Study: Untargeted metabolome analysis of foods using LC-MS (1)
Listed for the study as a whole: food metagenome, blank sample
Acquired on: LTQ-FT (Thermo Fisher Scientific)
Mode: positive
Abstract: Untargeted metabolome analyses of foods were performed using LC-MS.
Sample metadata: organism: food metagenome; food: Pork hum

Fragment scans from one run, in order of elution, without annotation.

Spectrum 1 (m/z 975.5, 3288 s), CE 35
{"data": [[962.5,100],[938.2,44],[812.3,81],[795.6,71],[650.8,25],[633.3,21],[615.3,41],[439.2,62],[423.9,9],[421.1,7],[268.8,14]]}

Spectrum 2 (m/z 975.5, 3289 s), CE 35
{"data": [[925.8,36],[923.6,13],[914.2,15],[813.7,23],[726.7,10],[633.7,23],[615.5,18],[597.9,64],[563.8,20],[472.8,29],[458.5,19],[457.2,100],[321.0,40],[268.7,15]]}

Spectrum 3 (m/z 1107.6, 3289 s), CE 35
{"data": [[1088.1,5],[1045.1,4],[1043.6,58],[1003.9,37],[1000.0,100],[995.7,38],[947.3,4],[912.0,38],[849.6,8],[842.9,10],[474.6,33]]}

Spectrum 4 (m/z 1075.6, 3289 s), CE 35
{"data": [[1057.4,8],[1056.1,29],[1051.7,71],[1018.7,8],[1009.9,100]]}

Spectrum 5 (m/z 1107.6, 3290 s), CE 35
{"data": [[1081.1,100],[781.0,62]]}

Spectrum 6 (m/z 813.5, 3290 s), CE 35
{"data": [[799.3,31],[762.6,22],[710.2,9],[675.4,11],[650.6,12],[632.7,32],[615.3,100],[579.3,25],[567.4,12],[457.3,74],[453.2,12],[439.4,95],[421.4,11],[331.4,16]]}

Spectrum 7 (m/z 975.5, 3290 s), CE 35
{"data": [[883.0,41],[878.7,31],[816.9,62],[812.7,100],[810.8,6],[726.4,47],[633.1,49],[619.1,30],[615.2,23],[597.4,13],[486.2,18],[457.3,73],[439.4,43],[421.4,6]]}

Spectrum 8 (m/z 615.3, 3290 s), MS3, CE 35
{"data": [[597.6,100],[579.8,9],[535.2,9],[457.3,52],[447.4,43],[441.1,15],[439.5,41],[302.6,35],[297.6,23],[291.2,9],[273.2,42],[263.1,16],[251.3,13],[227.3,29]]}

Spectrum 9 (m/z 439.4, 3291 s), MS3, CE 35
{"data": [[421.5,59],[403.5,25],[243.4,52],[229.5,100],[215.3,22],[205.0,55],[132.7,20]]}

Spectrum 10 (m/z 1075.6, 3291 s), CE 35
{"data": [[1054.2,50],[1044.2,13],[984.1,12],[889.4,26],[787.3,9],[754.9,32],[728.3,26],[704.6,92],[623.7,100],[369.1,19]]}

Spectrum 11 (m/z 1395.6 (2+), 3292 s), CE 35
{"data": [[1998.3,13],[1993.6,100],[1981.2,28],[1980.3,15],[1977.5,15],[1973.2,18],[1972.5,22],[1965.5,24],[1960.4,24],[1956.4,30],[1954.3,18],[1935.3,91],[1914.5,10],[1859.1,10]]}

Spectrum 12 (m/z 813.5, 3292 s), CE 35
{"data": [[800.1,12],[751.6,14],[701.9,14],[650.1,10],[633.2,17],[615.2,100],[597.7,9],[597.1,12],[579.4,9],[457.4,98],[439.4,55],[421.3,38],[381.4,9],[339.0,8]]}

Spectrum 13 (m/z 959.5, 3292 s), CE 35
{"data": [[946.9,86],[943.9,13],[931.9,29],[914.7,26],[875.0,31],[837.4,79],[814.4,35],[723.6,54],[618.9,65],[612.2,100],[488.6,72],[433.0,41],[309.5,13]]}

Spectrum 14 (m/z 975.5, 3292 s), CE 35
{"data": [[960.0,100],[947.5,60],[896.6,21],[887.9,30],[829.5,15],[813.7,45],[800.0,44],[751.4,12],[633.0,46],[616.2,65],[615.3,63],[598.1,9],[571.5,21],[410.6,13]]}

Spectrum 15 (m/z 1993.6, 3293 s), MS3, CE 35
{"data": [[1989.1,48],[1988.2,100],[1980.6,33],[1978.0,15],[1972.8,15],[1971.9,25],[1962.4,17],[1958.0,54],[1951.7,25],[1947.9,39],[1941.0,63],[1931.9,63],[1928.1,23],[1872.2,16]]}

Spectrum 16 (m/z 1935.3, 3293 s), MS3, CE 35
{"data": [[1932.9,62],[1930.2,33],[1928.1,28],[1927.1,37],[1926.1,23],[1924.5,36],[1923.6,48],[1918.9,88],[1906.7,56],[1892.3,87],[1871.0,36],[1868.7,23],[1849.4,100],[1843.8,31]]}

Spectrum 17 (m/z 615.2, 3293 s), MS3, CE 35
{"data": [[579.6,100],[421.4,10],[379.6,28],[337.4,43],[263.2,6],[241.4,5]]}

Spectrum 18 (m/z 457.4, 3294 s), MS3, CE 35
{"data": [[439.4,73],[403.6,53],[381.3,100],[332.8,32],[213.3,46]]}

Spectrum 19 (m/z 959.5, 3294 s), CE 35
{"data": [[947.1,100],[942.4,21],[834.4,58],[814.2,10],[780.0,55],[616.7,7],[615.1,22],[583.6,55],[518.3,43],[441.5,93],[353.1,8]]}

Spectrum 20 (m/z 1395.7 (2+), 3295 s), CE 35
{"data": [[1998.8,88],[1996.0,14],[1992.3,14],[1990.7,100],[1985.0,19],[1970.0,35],[1961.5,38],[1959.4,14],[1956.2,42],[1955.0,55],[1946.6,31],[1935.4,14],[1934.7,15],[1923.0,19]]}

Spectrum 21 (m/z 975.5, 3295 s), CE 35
{"data": [[813.9,47],[722.1,100],[634.2,21],[616.5,73],[615.5,23],[601.6,62],[597.7,95],[579.4,29],[457.3,30],[454.4,56],[440.4,73],[439.1,18],[423.0,22],[334.2,26]]}

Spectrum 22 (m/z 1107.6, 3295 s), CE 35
{"data": [[937.1,73],[859.8,100]]}

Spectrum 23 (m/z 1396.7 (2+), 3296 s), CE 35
{"data": [[1998.3,27],[1993.3,46],[1991.9,59],[1990.2,26],[1987.5,100],[1976.0,27],[1971.4,34],[1958.1,60],[1945.9,26],[1941.7,91],[1931.5,22],[1927.1,74],[1914.0,24],[1750.5,28]]}

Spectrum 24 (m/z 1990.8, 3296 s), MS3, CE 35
{"data": [[1986.3,100],[1981.0,43],[1974.1,32],[1972.7,9],[1964.2,17],[1960.1,10],[1954.9,11],[1952.4,10],[1947.8,26],[1945.2,60],[1936.0,18],[1931.0,13],[1926.8,20],[1925.8,24]]}

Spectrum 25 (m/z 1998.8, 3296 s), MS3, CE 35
{"data": [[1996.9,34],[1994.8,82],[1993.4,42],[1991.3,73],[1988.2,36],[1982.8,38],[1980.7,31],[1972.9,26],[1971.4,47],[1965.5,33],[1963.9,35],[1953.0,100],[1946.1,87],[1907.9,31]]}

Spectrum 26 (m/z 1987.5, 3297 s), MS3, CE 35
{"data": [[1987.2,25],[1985.8,20],[1985.1,71],[1980.5,29],[1978.4,14],[1970.4,63],[1969.0,16],[1961.0,41],[1959.1,21],[1957.7,55],[1954.7,100],[1948.8,10],[1930.0,14],[1928.0,11]]}

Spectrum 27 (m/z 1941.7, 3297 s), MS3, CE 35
{"data": [[1939.3,27],[1931.5,60],[1926.0,51],[1917.4,100],[1912.6,11],[1907.5,24],[1906.3,15],[1891.8,13],[1888.6,9],[1871.6,26],[1860.7,9],[1834.6,12],[1811.9,9],[1761.7,13]]}

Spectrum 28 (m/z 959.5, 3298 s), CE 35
{"data": [[944.1,14],[872.3,100],[815.2,23],[802.3,47],[756.5,30],[628.4,28],[457.4,61],[444.2,25],[416.5,45]]}

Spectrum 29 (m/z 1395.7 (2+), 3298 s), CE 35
{"data": [[1999.7,62],[1996.4,100],[1995.5,15],[1994.2,28],[1990.8,17],[1987.0,15],[1974.6,47],[1959.9,83],[1954.8,23],[1952.2,46],[1950.1,18],[1938.8,16],[1934.5,19],[1931.6,16]]}

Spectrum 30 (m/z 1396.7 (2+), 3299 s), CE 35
{"data": [[1997.9,44],[1994.3,100],[1992.2,38],[1981.9,67],[1980.3,64],[1977.9,20],[1977.2,23],[1973.5,48],[1964.7,25],[1963.4,43],[1954.3,38],[1949.2,28],[1941.6,36],[1897.0,25]]}

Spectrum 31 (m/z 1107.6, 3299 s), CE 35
{"data": [[1078.1,25],[1062.2,10],[1001.4,100],[998.6,9],[889.9,19],[839.5,8]]}

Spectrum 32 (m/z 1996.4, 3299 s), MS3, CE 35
{"data": [[1991.8,23],[1986.2,26],[1985.2,100],[1980.2,18],[1977.9,21],[1974.7,37],[1972.0,34],[1965.9,25],[1962.4,55],[1953.5,18],[1938.7,23],[1927.2,21],[1898.6,16],[1897.3,16]]}

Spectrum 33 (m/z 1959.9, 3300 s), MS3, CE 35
{"data": [[1957.8,31],[1953.3,37],[1951.6,35],[1949.9,51],[1944.5,12],[1938.0,100],[1925.6,27],[1921.4,21],[1920.3,13],[1913.1,17],[1910.9,19],[1876.7,10],[1846.9,39],[1786.1,11]]}

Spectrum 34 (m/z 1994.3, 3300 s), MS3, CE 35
{"data": [[1986.0,16],[1985.1,100],[1983.1,12],[1981.2,33],[1980.1,28],[1977.7,25],[1965.2,21],[1962.5,61],[1942.5,14],[1941.4,27],[1938.2,16],[1932.8,14],[1918.2,28],[1914.5,21]]}

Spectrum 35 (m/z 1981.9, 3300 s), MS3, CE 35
{"data": [[1968.2,18],[1958.1,100],[1955.1,18],[1946.5,12],[1944.8,17],[1943.3,11],[1942.6,30],[1940.3,12],[1927.3,16],[1915.0,51],[1908.7,25],[1902.3,17],[1888.1,36],[1860.6,13]]}

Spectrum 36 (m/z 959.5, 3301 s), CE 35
{"data": [[813.2,100],[797.0,15],[651.5,26],[634.6,13],[633.3,26],[615.4,74],[597.4,24],[579.4,57],[474.8,25],[471.4,12],[457.2,62],[439.2,34],[421.5,12],[309.1,11]]}

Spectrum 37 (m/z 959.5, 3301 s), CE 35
{"data": [[889.7,47],[497.4,13],[457.3,57],[310.4,100]]}

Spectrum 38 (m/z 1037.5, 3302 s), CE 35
{"data": [[960.8,100],[828.7,16],[824.2,14],[784.5,30],[687.4,11]]}

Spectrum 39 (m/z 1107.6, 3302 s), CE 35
{"data": [[1074.6,35],[1063.2,61],[843.3,74],[789.4,100],[636.4,18],[593.9,17],[320.5,10]]}

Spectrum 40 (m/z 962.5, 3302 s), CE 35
{"data": [[952.6,63],[944.6,15],[928.0,47],[888.5,85],[882.2,9],[863.7,100],[847.3,47],[837.4,94],[820.3,55],[429.2,33],[411.3,14],[316.3,48],[296.1,27],[263.4,34]]}

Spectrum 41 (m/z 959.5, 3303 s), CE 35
{"data": [[922.8,100],[742.5,57],[709.5,11],[692.5,60],[668.8,27],[623.1,7],[621.9,92],[599.5,30],[393.0,8]]}

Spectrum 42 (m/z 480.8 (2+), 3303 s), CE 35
{"data": [[954.4,9],[857.2,12],[813.3,100],[795.3,16],[764.3,16],[740.6,8],[566.9,8],[462.4,17],[399.3,12],[391.6,52],[373.9,16],[323.3,8],[308.6,5]]}

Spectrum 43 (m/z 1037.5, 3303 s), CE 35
{"data": [[984.8,79],[932.6,100],[449.3,57]]}

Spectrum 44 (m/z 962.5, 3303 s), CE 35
{"data": [[913.1,100],[852.6,20],[816.0,7],[808.2,16],[776.7,5],[771.4,25],[600.8,14]]}

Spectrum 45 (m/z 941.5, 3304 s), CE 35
{"data": [[933.3,16],[927.9,58],[876.0,46],[875.4,49],[874.1,18],[853.0,12],[851.4,14],[843.2,9],[820.2,100],[819.4,65],[748.3,15],[739.7,19],[526.5,18],[421.3,40]]}

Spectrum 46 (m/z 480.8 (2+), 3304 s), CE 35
{"data": [[812.9,68],[651.3,17],[604.5,78],[603.3,34],[598.2,14],[462.3,36],[442.8,19],[435.4,13],[413.6,42],[398.4,100],[389.0,24],[333.1,26],[260.8,19],[180.4,15]]}

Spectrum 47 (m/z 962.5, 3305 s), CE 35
{"data": [[938.1,47],[936.9,100],[754.7,38],[608.8,53],[441.2,12]]}

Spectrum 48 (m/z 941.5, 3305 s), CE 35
{"data": [[923.7,17],[907.3,6],[897.6,22],[875.5,100],[843.5,45],[835.2,55],[812.0,21],[795.4,21],[751.5,25],[668.9,40],[638.3,13],[615.2,13],[487.5,11],[454.4,14]]}

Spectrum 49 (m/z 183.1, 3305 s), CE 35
{"data": [[165.0,100],[154.9,2],[146.9,54],[128.9,10]]}

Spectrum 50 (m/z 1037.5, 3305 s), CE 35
{"data": [[992.4,100],[991.6,44],[921.5,80],[720.5,28],[658.1,29]]}

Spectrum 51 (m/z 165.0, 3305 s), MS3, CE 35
{"data": [[147.1,100],[146.4,29],[128.9,40],[110.8,2]]}

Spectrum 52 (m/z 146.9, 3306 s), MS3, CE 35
{"data": [[128.9,48],[110.9,7],[107.0,15],[103.1,18],[101.0,15],[68.9,100]]}

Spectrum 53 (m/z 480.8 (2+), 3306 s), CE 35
{"data": [[813.1,25],[654.9,20],[628.7,18],[605.0,25],[466.9,22],[463.4,35],[449.0,24],[446.8,29],[445.3,20],[407.0,100],[398.2,28],[298.5,20],[264.1,31],[261.0,21]]}

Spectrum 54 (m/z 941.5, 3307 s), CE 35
{"data": [[925.6,15],[920.1,15],[919.4,62],[908.9,47],[886.6,23],[875.5,100],[866.4,16],[861.8,30],[849.5,15],[845.4,44],[843.5,28],[825.4,14],[731.6,28],[718.9,27]]}

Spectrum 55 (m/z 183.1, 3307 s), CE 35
{"data": [[165.0,100],[154.9,3],[146.9,44],[146.2,2],[128.9,10],[68.8,2]]}

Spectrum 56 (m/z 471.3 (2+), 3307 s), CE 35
{"data": [[768.7,16],[572.2,100],[544.6,16],[542.5,25],[532.0,42],[462.4,48],[457.1,64],[453.0,38],[450.3,29],[442.8,19],[397.5,33],[338.8,33],[271.3,16],[267.7,19]]}

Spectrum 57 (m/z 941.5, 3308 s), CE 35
{"data": [[885.5,100],[878.5,96],[796.1,78],[703.8,33],[685.4,69],[583.0,67],[580.9,92],[409.8,49]]}

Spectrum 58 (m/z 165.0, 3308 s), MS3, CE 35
{"data": [[146.8,100],[128.9,32],[111.0,3]]}

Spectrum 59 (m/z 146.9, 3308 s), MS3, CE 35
{"data": [[128.9,29],[105.0,5],[69.0,100]]}

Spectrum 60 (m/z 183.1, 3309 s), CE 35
{"data": [[164.9,100],[154.9,2],[146.9,46],[129.0,7]]}
